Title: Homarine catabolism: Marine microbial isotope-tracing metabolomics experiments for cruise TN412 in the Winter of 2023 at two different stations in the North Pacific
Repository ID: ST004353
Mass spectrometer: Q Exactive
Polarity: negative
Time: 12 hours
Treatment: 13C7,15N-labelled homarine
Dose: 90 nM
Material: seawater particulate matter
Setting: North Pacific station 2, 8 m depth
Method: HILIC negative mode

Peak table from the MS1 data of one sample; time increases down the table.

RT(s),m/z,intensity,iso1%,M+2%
721,131.045,6.5e4,-,-
721,169.051,4.8e4,-,-
721,199.074,3.7e4,-,-
722,78.918,3.8e5,-,-
722,108.019,3.8e5,-,-
722,159.067,3.8e5,-,-
722,118.040,3.8e5,-,-
722,157.051,3.8e5,11,-
722,150.066,3.6e5,-,-
722,147.067,3.5e5,-,-
722,175.062,3.2e5,-,-
722,177.078,2.6e5,-,-
722,111.055,2.5e5,-,-
722,186.078,2.4e5,-,-
722,149.046,2.4e5,-,-
722,138.066,2.4e5,-,-
722,84.019,2.3e5,-,-
722,100.985,2.3e5,-,-
722,189.078,2.2e5,-,-
722,93.008,2.2e5,-,-
722,161.046,2.1e5,-,-
722,98.024,2.1e5,-,-
722,67.029,1.9e5,-,-
722,121.040,1.9e5,-,-
722,187.062,1.9e5,-,-
722,160.062,1.9e5,-,-
722,116.024,1.7e5,-,-
722,75.008,1.6e5,-,-
722,144.056,1.6e5,-,-
722,135.067,1.6e5,-,-
722,173.083,1.6e5,-,-
722,202.073,1.6e5,-,-
722,99.019,1.6e5,-,-
722,172.062,1.5e5,-,-
722,125.035,1.5e5,-,-
722,134.071,1.4e5,-,-
722,200.094,1.4e5,-,-
722,111.019,1.4e5,-,-
722,173.046,1.3e5,-,-
722,152.046,1.3e5,-,-
722,137.035,1.3e5,-,-
722,179.057,1.3e5,-,-
722,160.051,1.3e5,-,-
722,140.046,1.3e5,-,-
722,122.967,1.3e5,-,-
722,94.004,1.2e5,-,-
722,166.062,1.2e5,-,-
722,184.062,1.2e5,-,-
722,119.024,1.1e5,-,-
722,150.030,1.1e5,-,-
722,98.035,1.1e5,-,-
722,164.046,1.1e5,-,-
722,151.062,1.1e5,-,-
722,120.019,1.1e5,-,-
722,104.024,1.1e5,-,-
722,137.046,1.1e5,-,-
722,158.046,1.0e5,-,-
722,146.035,1.0e5,-,-
722,205.073,1.0e5,-,-
722,84.008,9.9e4,-,-
722,174.078,9.8e4,-,-
722,113.035,9.8e4,-,-
722,201.078,9.6e4,-,-
722,162.078,9.5e4,-,-
722,80.011,9.1e4,-,-
722,135.030,9.0e4,-,-
722,178.062,8.8e4,-,-
722,79.029,8.6e4,-,-
722,148.062,8.5e4,-,-
722,151.051,8.5e4,-,-
722,138.030,8.3e4,-,-
722,96.008,8.3e4,-,-
722,225.089,8.2e4,-,-
722,94.040,7.7e4,-,-
722,158.072,7.4e4,-,-
722,201.089,7.3e4,-,-
722,123.067,6.9e4,-,-
722,176.082,6.4e4,-,-
722,72.992,6.2e4,-,-
722,158.035,6.1e4,-,-
722,126.030,6.0e4,-,-
722,178.073,6.0e4,-,-
722,139.050,5.9e4,-,-
722,112.039,5.7e4,-,-
722,196.063,5.6e4,-,-
722,203.093,5.6e4,-,-
722,159.030,5.4e4,-,-
722,117.045,5.3e4,-,-
722,137.071,5.0e4,-,-
722,239.105,4.9e4,-,-
722,242.105,4.0e4,-,-
722,100.003,3.9e4,-,-
722,215.094,3.9e4,-,-
723,76.987,2.3e5,-,-
723,172.051,4.6e4,-,-
726,61.017,3.7e5,-,-
726,238.949,6.6e4,-,-
726,61.036,6.4e4,-,-
726,256.947,4.6e4,-,-
728,96.056,1.5e5,-,-
728,108.056,1.2e5,-,-
728,185.083,8.7e4,-,-
728,73.016,5.9e4,-,-
728,137.054,4.7e4,-,-
728,149.035,4.2e4,-,-
729,65.997,3.4e5,-,-
729,92.032,8.9e4,-,-
729,154.061,6.2e4,-,-
729,243.100,6.2e4,-,-
729,117.020,6.0e4,-,-
729,211.074,6.0e4,-,-
729,176.057,4.9e4,-,-
729,126.030,4.9e4,-,-
729,95.060,4.8e4,-,-
729,72.008,4.8e4,-,-
729,122.071,4.7e4,-,-
729,167.057,4.3e4,-,-
729,170.047,4.1e4,-,-
730,172.976,1.1e5,-,-
730,404.105,4.0e4,-,-
731,101.060,1.3e5,-,-
731,363.079,6.7e4,-,-
733,377.086,8.6e4,-,-
733,363.091,6.7e4,-,-
733,212.132,4.5e4,-,-
733,129.055,4.3e4,-,-
733,256.236,4.1e4,-,-
734,124.051,3.0e5,-,-
734,76.987,2.5e5,-,-
734,346.056,1.4e5,-,-
734,84.044,7.2e4,-,-
734,61.027,5.3e4,-,-
734,110.024,4.9e4,-,-
734,115.014,4.6e4,-,-
734,109.051,4.0e4,-,-
734,385.060,3.9e4,-,-
734,205.073,3.9e4,-,-
735,192.972,5.5e4,-,-
735,280.906,4.4e4,-,-
736,141.001,9.3e4,-,-
737,180.958,1.2e5,-,-
737,222.915,4.5e4,-,-
740,122.967,4.7e4,-,-
740,169.098,4.5e4,-,-
740,93.045,4.3e4,-,-
741,110.035,3.4e5,-,-
741,124.051,2.2e5,-,-
741,97.040,2.1e5,-,-
741,204.089,5.0e4,-,-
741,174.974,4.6e4,-,-
741,188.094,4.5e4,-,-
741,211.074,4.2e4,-,-
741,112.039,4.0e4,-,-
742,99.019,1.2e5,-,-
742,161.083,1.0e5,-,-
742,100.039,7.6e4,-,-
742,61.027,6.5e4,-,-
742,117.019,6.3e4,-,-
742,196.062,5.8e4,-,-
742,132.019,5.4e4,-,-
742,188.954,5.2e4,-,-
742,177.041,4.1e4,-,-
742,170.047,3.8e4,-,-
743,91.021,1.8e5,-,-
744,246.930,4.3e4,-,-
745,80.964,3.8e5,-,-
746,104.034,8.8e4,-,-
746,214.934,5.1e4,-,-
747,74.024,2.4e5,-,-
747,206.952,7.6e4,-,-
747,174.940,5.3e4,-,-
748,121.059,4.6e4,-,-
750,183.067,1.0e5,-,-
750,156.056,9.9e4,-,-
750,188.057,8.1e4,-,-
750,115.029,7.3e4,-,-
750,143.035,5.9e4,-,-
750,158.035,4.7e4,-,-
751,61.002,2.4e5,-,-
751,214.048,1.6e5,-,-
751,98.966,1.5e5,-,-
753,61.017,2.3e5,-,-
753,148.112,4.7e4,-,-
754,61.027,6.2e4,-,-
754,283.630,4.0e4,-,-
755,272.054,5.4e4,-,-
756,65.997,3.1e5,-,-
756,97.040,1.8e5,-,-
756,113.035,1.2e5,-,-
756,123.019,7.7e4,-,-
756,117.019,7.2e4,-,-
756,191.057,6.5e4,-,-
756,94.004,5.8e4,-,-
756,176.046,5.4e4,-,-
756,84.027,5.4e4,-,-
756,170.996,4.5e4,-,-
756,164.065,4.0e4,-,-
757,124.051,2.3e5,-,-
757,237.124,7.7e4,-,-
757,110.024,4.7e4,-,-
